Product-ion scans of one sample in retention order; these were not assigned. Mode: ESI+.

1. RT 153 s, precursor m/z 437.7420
**medium, 10–30 %** 45.9548 167.1169 172.8759 224.1303 269.1620 284.1738 311.1756 360.6989 372.2159 381.2257
**strong, 30–70 %** 98.0601 126.0545 129.1026 147.0736 186.1222 195.1096 244.1271 252.1347
**very strong, > 70 %** 127.0856 155.0792 283.1712 380.2241

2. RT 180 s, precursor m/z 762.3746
**medium, 10–30 %** 86.0926 154.0378 205.0940 230.1184 244.1373 357.1806 372.1587 379.1606 380.1305 406.6690 454.7346 458.1791 544.2629 689.3403 697.3631
**strong, 30–70 %** 147.0777 186.0903 332.1550 389.1730 696.3633 753.3768
**very strong, > 70 %** 762.3635

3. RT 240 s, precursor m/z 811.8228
**medium, 10–30 %** 217.2578 298.9610 366.2052 369.1291 437.2573 438.1942 484.1975 520.2191 527.2890 536.7161 600.5202 641.1614 642.2643 648.2280 703.2468 725.0699 767.8536
**strong, 30–70 %** 230.1580 279.1330 584.2105 811.8229
**very strong, > 70 %** 229.1541

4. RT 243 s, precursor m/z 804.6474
**strong, 30–70 %** 136.0813 147.0453 181.1644 187.1042 211.1426 229.1737 300.1655 331.1664 389.8686 437.2428 495.2767 620.1146 643.3123 681.2273 791.8627 802.8876
**very strong, > 70 %** 118.0867 229.1518 279.1338 293.1129 416.2233 781.3253

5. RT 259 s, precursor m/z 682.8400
**medium, 10–30 %** 122.0754 143.1163 187.0854 187.1091 187.1507 189.1221 197.1277 200.1284 211.1503 254.0897 276.1374 279.1184 303.1313 348.1933 365.7491 431.1922 462.3080 489.3074 551.7280 625.3094
**strong, 30–70 %** 264.1395
**very strong, > 70 %** 263.1371

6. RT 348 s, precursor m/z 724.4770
**weak, ≤ 10 %** 120.0826 184.0712 197.1220 197.1778 226.1283 265.1265 270.1315 303.1242 304.1288 394.8263 401.1519 423.2145 430.3769 435.0829 436.3651 508.0130 527.2936 625.5575
**medium, 10–30 %** 310.2703 439.1938
**strong, 30–70 %** 438.1907
**very strong, > 70 %** 437.1916

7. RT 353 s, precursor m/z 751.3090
**medium, 10–30 %** 120.0783 129.1057 155.0414 162.0471 186.0726 210.1241 217.1409 237.1346 337.0970 357.9029 379.2077 391.7281 419.7500 438.2010 451.1941 456.2075 543.7676 596.1105 616.8823 653.0967 658.8552
**very strong, > 70 %** 437.1927

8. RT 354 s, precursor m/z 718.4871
**weak, ≤ 10 %** 122.0840 125.0295 176.8794 187.1059 207.7989 285.1014 303.8409 303.9330 304.3470 308.2750 387.2588 467.0039 474.6907 485.3220 500.2196 524.2483 573.3062
**medium, 10–30 %** 337.1076 437.1970 491.2787
**strong, 30–70 %** 305.2790
**very strong, > 70 %** 304.2838

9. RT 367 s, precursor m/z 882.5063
**weak, ≤ 10 %** 104.1043 129.1010 135.0775 184.1120 200.0971 348.1538 438.3894 439.3598 445.7919 450.2950 451.3030 456.2789 468.3709 469.1423 531.7349
**medium, 10–30 %** 56.9006 184.0717 437.1905 469.3116 478.2228 579.1423
**very strong, > 70 %** 468.3063

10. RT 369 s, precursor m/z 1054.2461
**medium, 10–30 %** 104.1055 119.1283 120.0849 136.0708 147.0783 158.0910 191.7723 207.9828 212.1027 230.1400 251.8793 286.1468 291.0063 325.1890 356.9973 359.1725 438.1888 471.2493 540.3013 594.1562 868.1070
**very strong, > 70 %** 358.1725

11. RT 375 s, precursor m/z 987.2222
**weak, ≤ 10 %** 194.0417 211.1395 212.1020 247.0753 261.1146 306.0490 353.7216 357.7823 360.1658 360.1866 394.2223 437.2006 438.1860 535.0136 674.1743 804.4551 806.1136 855.1228 896.6864
**medium, 10–30 %** 359.1733 471.2468
**very strong, > 70 %** 358.1693

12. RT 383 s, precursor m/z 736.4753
**weak, ≤ 10 %** 86.0966 253.0106 269.2180 665.2497
**medium, 10–30 %** 156.9932 175.0683 184.0680 202.0936 235.9944 315.1620 324.6876 350.0454 358.0049 361.2605 419.0258 419.2415 426.2267 438.2498 542.3243 620.2352
**strong, 30–70 %** 438.2001
**very strong, > 70 %** 437.1916

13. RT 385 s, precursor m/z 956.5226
**weak, ≤ 10 %** 104.1093 107.8501 146.9810 162.9590 255.7682 332.7998 337.2624 359.2567 379.8652 470.8133 482.3156 484.2494 485.2496 503.7201 506.0070 522.8197 544.2675 544.3289 544.8239
**medium, 10–30 %** 483.2462
**strong, 30–70 %** 543.3220
**very strong, > 70 %** 542.3183

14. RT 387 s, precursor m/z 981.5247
**weak, ≤ 10 %** 105.1097 460.2923 478.2950 513.5481 526.3444 546.2452 566.5201 571.1191 796.9900
**medium, 10–30 %** 146.9755 230.1065 437.1960 450.7967 454.1670 500.2699 507.2460 507.3277 508.2555 516.2908 542.3185 567.3304
**very strong, > 70 %** 566.3192

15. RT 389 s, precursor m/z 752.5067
**medium, 10–30 %** 87.0545 104.1033 104.1215 161.0237 184.0739 187.0771 230.8882 297.1626 337.1045 337.1516 338.2001 340.3018 361.2804 374.0146 389.3061 439.1967 483.2405 539.8201 636.2128
**strong, 30–70 %** 338.3041 438.1978
**very strong, > 70 %** 437.1903

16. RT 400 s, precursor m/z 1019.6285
**weak, ≤ 10 %** 121.9545 185.0841 313.2807 336.7247 339.2845 374.7146 399.8469 454.2771 459.2693 478.3302 495.8212 498.3460 518.3257 519.3090 546.2839 568.2620 568.3466 591.2226 876.9315
**strong, 30–70 %** 184.0722 497.3388
**very strong, > 70 %** 496.3393

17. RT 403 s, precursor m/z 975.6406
**weak, ≤ 10 %** 98.9835 104.1062 184.0715 184.1062 222.0839 267.2931 339.2905 365.3118 394.2853 436.2718 454.2914 456.3090 478.3295 478.4275 479.3236 498.3420 499.2645 499.3645 519.3276
**medium, 10–30 %** 497.3400 518.3149
**very strong, > 70 %** 496.3393

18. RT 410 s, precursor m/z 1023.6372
**weak, ≤ 10 %** 129.0942 136.1818 422.9934 445.8759 480.2924 518.3276 522.4428 523.3582 524.2709
**medium, 10–30 %** 104.1068 184.0734 485.2638 486.2596 496.3362 497.3413 502.2879 519.3165 522.3531 546.3413
**strong, 30–70 %** 545.3370 546.2771
**very strong, > 70 %** 544.3350

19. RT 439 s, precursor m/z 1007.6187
**medium, 10–30 %** 171.1134 179.9917 184.0734 185.0758 238.8639 342.3080 422.2701 464.3100 465.2189 483.3348 489.4915 504.3029 526.3829 546.3636 607.2174 616.2939 895.0791
**strong, 30–70 %** 341.3044 482.3257 524.3683 527.2910
**very strong, > 70 %** 526.2875

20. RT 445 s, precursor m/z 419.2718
**weak, ≤ 10 %** 98.9835 189.1275 273.0934 293.1357 296.1425 335.1691 359.8423
**medium, 10–30 %** 100.0505 107.0631 155.0088 162.1306 182.9537 217.1086 272.1120 283.2853 295.1649 298.2742 376.2403 380.1643 404.0200 417.1757
**very strong, > 70 %** 419.2775

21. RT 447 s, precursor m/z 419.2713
**weak, ≤ 10 %** 83.9901 95.1004 98.9836 105.0589 123.1099 260.1364 281.1247 305.2185 312.2884
**medium, 10–30 %** 109.0997 134.9968 143.0616 148.1396 155.0064 193.1567 214.0875 247.2348 255.2349 259.9922 265.2368 371.2213
**very strong, > 70 %** 419.2725

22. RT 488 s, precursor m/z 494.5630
**weak, ≤ 10 %** 124.9963 135.0014 138.9074 157.0777 168.0434 176.0611 181.0309 184.0745 195.0067 213.0158 232.8257 236.2965 270.3318 313.1989 314.0862 318.0657 437.1977 439.3022 478.3366 492.4742
**medium, 10–30 %** 167.0065
**very strong, > 70 %** 494.5640

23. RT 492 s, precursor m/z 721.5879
**weak, ≤ 10 %** 85.1031 164.9318 167.0345 171.1211 187.0878 264.8447 274.7841 303.9275 305.1416 313.2688 345.0043 447.2747 476.3596 549.4881
**medium, 10–30 %** 124.9961 134.9966 185.0765 186.0099 413.8280 464.3184 719.5531
**very strong, > 70 %** 184.0724

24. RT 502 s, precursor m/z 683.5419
**weak, ≤ 10 %** 117.0608 144.8337 184.0719 185.0652 197.8233 230.0826 276.8447 287.7159 349.1008 350.2160 352.4368 353.3240 353.3891 435.3445 503.2795 517.5975 539.3264 544.3332 589.1320
**medium, 10–30 %** 354.2703 564.3444
**very strong, > 70 %** 353.2658

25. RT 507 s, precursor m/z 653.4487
**medium, 10–30 %** 80.0901 98.0029 149.0590 182.0511 211.0612 259.1637 260.1681 260.1937 324.1895 337.1003 347.9943 350.0667 350.2106 351.2184 369.2164 398.9765 423.3246 471.2238
**strong, 30–70 %** 267.1260 415.1768
**very strong, > 70 %** 323.1844 349.2078

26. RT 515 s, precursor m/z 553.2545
**weak, ≤ 10 %** 82.9440 120.0903 125.0898 133.0821 134.0470 151.0061 162.9950 164.9296 177.1443 191.1205 196.1105 197.0777 237.1041 245.1483 285.1557 297.8969 405.1760 456.1908 463.1551 529.8173
**medium, 10–30 %** 419.1790
**very strong, > 70 %** 553.2578

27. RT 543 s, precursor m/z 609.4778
**weak, ≤ 10 %** 80.9446 109.1008 158.1082 183.0584 190.0443 223.0923 256.2742 259.7997 291.0703 325.9489 328.2241 339.1805 367.1683 368.2433 410.2651 506.4146 607.5081
**medium, 10–30 %** 96.0507 184.0733 214.8064 329.2450
**very strong, > 70 %** 327.2235

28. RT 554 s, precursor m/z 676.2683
**medium, 10–30 %** 147.0168 160.0341 162.0498 185.0737 192.1856 216.1024 216.9230 251.0538 257.0519 268.9538 300.8172 324.8738 382.4240 408.1466 423.2481 485.4241 532.3234 609.3419 656.3884
**strong, 30–70 %** 184.0719 676.2639
**very strong, > 70 %** 407.1403

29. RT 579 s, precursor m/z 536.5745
**weak, ≤ 10 %** 85.1015 88.0722 97.0960 134.0355 151.0159 168.0332 176.0665 201.1563 218.0676 268.1230 270.3051 281.2954 282.2819 303.0485 341.3629 349.1122 393.2918 461.2404 534.5545
**medium, 10–30 %** 283.2907 307.0936
**very strong, > 70 %** 536.5718

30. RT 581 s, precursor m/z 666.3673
**weak, ≤ 10 %** 173.0016 215.1428 223.0525 231.0940 241.0569 243.1654 271.2123 279.1168 335.1718 510.1793 565.2450 567.2516 621.6316 666.3623
**medium, 10–30 %** 433.1541 509.1852 566.2349 621.3781 622.3124 623.3239 645.2935
**very strong, > 70 %** 621.3099

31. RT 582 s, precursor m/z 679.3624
**medium, 10–30 %** 147.1156 211.0415 215.1425 216.9111 230.1310 279.1147 297.1117 335.1759 382.1245 510.1862 550.6036 622.3102 623.3112 643.3942 676.3125
**strong, 30–70 %** 223.0511 271.2045 453.1169 565.2462 621.3079
**very strong, > 70 %** 509.1841 643.2879

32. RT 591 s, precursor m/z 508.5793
**medium, 10–30 %** 158.9642 176.0610 184.8884 196.8735 255.9305 256.3186 269.2433 283.8406 285.3296 293.1528 302.1314 311.3015 313.2090 321.1251 358.2897 377.1795 383.1814 433.2535 438.3394 466.4829 492.5484
**very strong, > 70 %** 508.5751

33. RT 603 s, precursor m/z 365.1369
**strong, 30–70 %** 104.0061 131.0602 141.0691 158.9568 162.0523 206.8863 216.0906 232.1105 282.2827 284.1227 288.0973 307.2852 326.2259 337.1997 363.1801 363.2370 365.1376
**very strong, > 70 %** 97.0725 121.0432 150.0987 184.8923 306.1711

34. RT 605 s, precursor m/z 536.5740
**weak, ≤ 10 %** 52.9658 140.0695 176.0676 180.9879 184.8863 195.9709 196.8625 226.9600 239.2328 239.9806 248.9944 270.7918 277.2051 281.2985 282.2773 283.2860 360.2871 451.3033 451.3878 465.2358
**medium, 10–30 %** 284.2907
**very strong, > 70 %** 536.5744

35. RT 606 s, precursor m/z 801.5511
**weak, ≤ 10 %** 123.1230 146.9790 262.1182 315.9523 345.9320 353.9645 405.8318 658.5354
**medium, 10–30 %** 176.0635 195.0006 203.1344 221.2226 308.8534 350.9489 363.3083 524.3032 621.4739 745.4843 759.5142
**strong, 30–70 %** 220.1758
**very strong, > 70 %** 184.0722 219.1748

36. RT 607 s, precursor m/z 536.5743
**weak, ≤ 10 %** 98.0759 135.0014 147.0190 151.0524 156.9855 163.0990 206.9004 224.0139 247.2317 252.8743 274.2444 281.2911 282.2798 283.3189 285.2954 299.3078 355.8186 395.2297 471.1638 497.6937
**medium, 10–30 %** 284.2914
**very strong, > 70 %** 536.5744

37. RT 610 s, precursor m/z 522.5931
**weak, ≤ 10 %** 148.0283 158.9619 162.9974 196.8627 269.8736 276.9373 283.1750 338.1053 376.8112 491.9846 507.3728 518.3892 519.3673 520.5773
**medium, 10–30 %** 113.1325 162.0486 184.8894 252.8756 270.3164 383.3376 484.2503
**very strong, > 70 %** 522.5913

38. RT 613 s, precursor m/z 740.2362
**medium, 10–30 %** 111.0764 155.0095 188.0333 194.9960 216.9292 226.9504 233.0325 270.0441 293.2595 307.9970 323.2923 352.0458 377.3294 408.2636 412.8434 602.5224 699.3427 717.2327
**strong, 30–70 %** 184.0740 700.2137 701.2093
**very strong, > 70 %** 699.2106

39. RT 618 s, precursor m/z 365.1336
**strong, 30–70 %** 127.1481 184.8923 196.9549 227.1970 229.7662 254.9779 269.1493 273.1692 284.3003 294.1414 298.0307 305.1562 323.1096 323.1524 347.3909 363.2710
**very strong, > 70 %** 109.0594 165.0879 196.0798 250.1191 278.1493 281.1316

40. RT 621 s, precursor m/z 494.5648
**weak, ≤ 10 %** 112.9951 127.1099 134.0630 147.0721 184.8895 242.8443 245.0610 254.2798 270.3194 295.1547 301.2721 309.1122 311.1057 332.2386 336.9111 348.9412 358.9868 421.2378 435.2699 436.4942 449.6962
**very strong, > 70 %** 494.5633

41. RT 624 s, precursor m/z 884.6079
**weak, ≤ 10 %** 175.8130 184.0712 232.9043 234.0434 269.9910 295.8960 349.1451 387.2649 495.9342 555.8584 599.5025 880.8447
**medium, 10–30 %** 120.9927 130.8621 190.9168 195.1425 216.9268 294.9359 303.9831 385.8715 595.5081
**very strong, > 70 %** 884.6080

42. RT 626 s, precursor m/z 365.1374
**strong, 30–70 %** 87.9771 90.9725 95.0850 118.0870 180.1522 185.8830 239.1319 240.0827 251.0475 279.1620 282.3129 297.1393 347.1725
**very strong, > 70 %** 80.9484 119.9826 124.0825 134.9993 162.0488 167.1094 184.8834 236.0997 352.9748

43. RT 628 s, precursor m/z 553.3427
**weak, ≤ 10 %** 185.8996 283.3129 284.8206 380.1848
**medium, 10–30 %** 147.0146 161.0242 162.0500 174.0914 176.0721 184.8841 262.2447 291.1460 296.2494 296.9170 441.2156 443.2203 506.5596 548.9547 551.6268
**strong, 30–70 %** 498.2802 550.6243
**very strong, > 70 %** 497.2801

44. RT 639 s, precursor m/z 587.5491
**medium, 10–30 %** 89.0601 120.9909 190.0094 190.9037 196.8632 200.9565 202.8887 216.9258 226.9469 239.9814 255.0641 257.9071 281.9026 351.8632 352.7923 357.1332 362.1396 369.7797 418.9693 530.4452 572.4996
**very strong, > 70 %** 587.5485

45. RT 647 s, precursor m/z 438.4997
**medium, 10–30 %** 86.0924 96.9174 106.0675 147.0127 148.9386 151.0958 158.9664 162.0515 176.0702 190.0164 204.2461 217.1312 242.2872 243.8976 254.1331 267.1526 270.3072 279.1340 369.1431 382.3872 436.2517
**very strong, > 70 %** 438.4991

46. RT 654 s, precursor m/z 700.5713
**medium, 10–30 %** 95.0828 134.0190 149.0771 159.9683 211.0352 226.9496 247.2469 253.2628 254.2286 265.2670 266.2809 270.1407 339.2878 373.0229 374.8258 503.4990 512.8807 520.5004 521.5090 698.5042
**strong, 30–70 %** 184.0700
**very strong, > 70 %** 264.2646

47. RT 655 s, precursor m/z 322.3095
**weak, ≤ 10 %** 84.0867 93.0566 104.0101 107.0899 111.1327 112.0735 128.9522 144.0835 152.1083 176.1112 196.0741 205.9379 213.9974 214.9960 223.2024 250.2101 283.1349 294.1583 304.1498 320.1683
**medium, 10–30 %** 110.0624
**very strong, > 70 %** 322.3090

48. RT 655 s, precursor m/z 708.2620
**weak, ≤ 10 %** 82.9494 107.0817 204.9691 222.8818 279.2070 317.0296 341.1681 405.0956 439.0189 468.2039 651.2003 708.2565
**medium, 10–30 %** 184.0705 278.1883 667.3195 668.2393 670.2507 671.2218 685.2463 687.2276
**strong, 30–70 %** 669.2324
**very strong, > 70 %** 667.2333

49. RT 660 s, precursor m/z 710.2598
**weak, ≤ 10 %** 184.0818 222.8699 254.8254 274.1918 320.2534 343.9718 450.8478 452.8719
**medium, 10–30 %** 188.0819 216.9240 226.9453 448.3482 664.4494 667.3384 669.2379 670.2379 685.2365 687.2501 710.2609
**strong, 30–70 %** 668.2420 708.2618
**very strong, > 70 %** 667.2379

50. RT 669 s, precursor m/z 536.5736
**weak, ≤ 10 %** 80.9525 87.9787 134.9988 145.9384 158.9641 162.9996 177.1094 190.0167 198.8590 264.8542 281.2926 283.2810 284.8120 299.3097 300.3074 317.2111 337.0562 354.3830
**medium, 10–30 %** 282.2779 284.2926 285.2997
**very strong, > 70 %** 536.5740

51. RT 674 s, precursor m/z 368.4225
**strong, 30–70 %** 160.0337 172.0873 176.0635 193.9834 213.1110 235.1303 254.1432 264.1109 294.1374 296.3235 324.1782
**very strong, > 70 %** 53.0541 90.9760 98.1033 104.0116 122.8738 162.0469 230.0943 230.1333 243.0854 243.1660 324.3215

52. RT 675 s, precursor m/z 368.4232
**weak, ≤ 10 %** 200.1370
**medium, 10–30 %** 80.9519 122.0733 129.0719 132.9835 137.0954 147.0168 148.0889 161.0895 175.1129 187.0938 191.0738 232.0893 267.1409 312.3273 324.3237 324.3489 325.3397 327.1601 329.1444
**strong, 30–70 %** 184.8815
**very strong, > 70 %** 368.4239

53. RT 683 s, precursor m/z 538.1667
**weak, ≤ 10 %** 47.9161 176.0663 226.0416 268.3001 285.9634 346.9722 359.0338 360.0283 415.0378 417.0198
**medium, 10–30 %** 82.9426 167.0544 263.2550 282.0571 282.2808 283.2502 300.0613 304.0891 344.9748
**strong, 30–70 %** 262.2540 299.0626
**very strong, > 70 %** 536.5781

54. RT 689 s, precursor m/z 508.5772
**weak, ≤ 10 %** 91.0047 95.0462 104.0142 105.0508 135.0065 147.0095 151.0427 162.0143 176.0683 177.0676 190.9171 216.8188 222.8611 236.2386 239.0641 259.1500 282.2927 454.4897 465.5154
**medium, 10–30 %** 90.9743 184.8923
**very strong, > 70 %** 508.5796

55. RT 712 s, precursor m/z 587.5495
**weak, ≤ 10 %** 83.9119 132.9929 138.9055 147.0190 158.9850 190.0012 195.9689 200.8918 206.8981 226.9448 244.9933 260.9972 267.1089 272.9201 304.1541 311.1837 314.7709 349.2393 359.0820 389.2033 483.5652
**very strong, > 70 %** 587.5460

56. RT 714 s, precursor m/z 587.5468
**weak, ≤ 10 %** 90.9803 112.0842 122.9336 134.0125 162.0497 189.0211 200.9523 216.9243 218.9149 220.9068 226.9528 254.8732 280.9050 293.1876 363.1953 363.7903 390.9457 459.3234 472.3515 492.9689 563.2751
**very strong, > 70 %** 587.5475

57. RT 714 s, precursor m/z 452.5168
**weak, ≤ 10 %** 82.9422 90.9839 134.0194 140.9888 147.9994 169.0526 184.8896 191.2057 205.0803 229.2784 242.2789 255.1144 270.3165 281.9956 288.0973 397.9339 411.3134 414.1566 438.2116 450.2616
**medium, 10–30 %** 191.0216
**very strong, > 70 %** 452.5172

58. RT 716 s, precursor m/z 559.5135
**weak, ≤ 10 %** 104.0040 135.0061 147.0142 149.0216 152.9617 160.0359 176.0656 178.9427 188.0765 199.9906 201.0801 208.8868 255.0634 283.2620 297.1389 506.4554 557.4161 557.4937
**medium, 10–30 %** 216.9221 218.9137 226.9518
**very strong, > 70 %** 559.5186

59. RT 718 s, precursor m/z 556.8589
**strong, 30–70 %** 90.9745 134.0149 135.0918 147.0483 148.0044 160.0318 174.0834 175.0316 176.0655 216.9228 217.0856 247.0728 256.2654 294.1384 295.9106 302.0116 312.3312 349.1313 352.9565
**very strong, > 70 %** 138.9054 158.9706 226.9504

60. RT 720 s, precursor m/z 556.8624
**strong, 30–70 %** 90.9773 120.1109 140.9037 159.9635 163.0025 172.9936 177.1150 181.0870 216.0407 218.9078 226.9477 247.0973 256.9081 283.3255 295.8859 329.1765 347.3313 378.1475 422.1357 441.0663 508.5431
**very strong, > 70 %** 509.5486

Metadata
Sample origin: Homo sapiens
Instrument: maXis
Run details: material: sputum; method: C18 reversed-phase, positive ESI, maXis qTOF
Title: Cross Sectional CF Sputum Samples
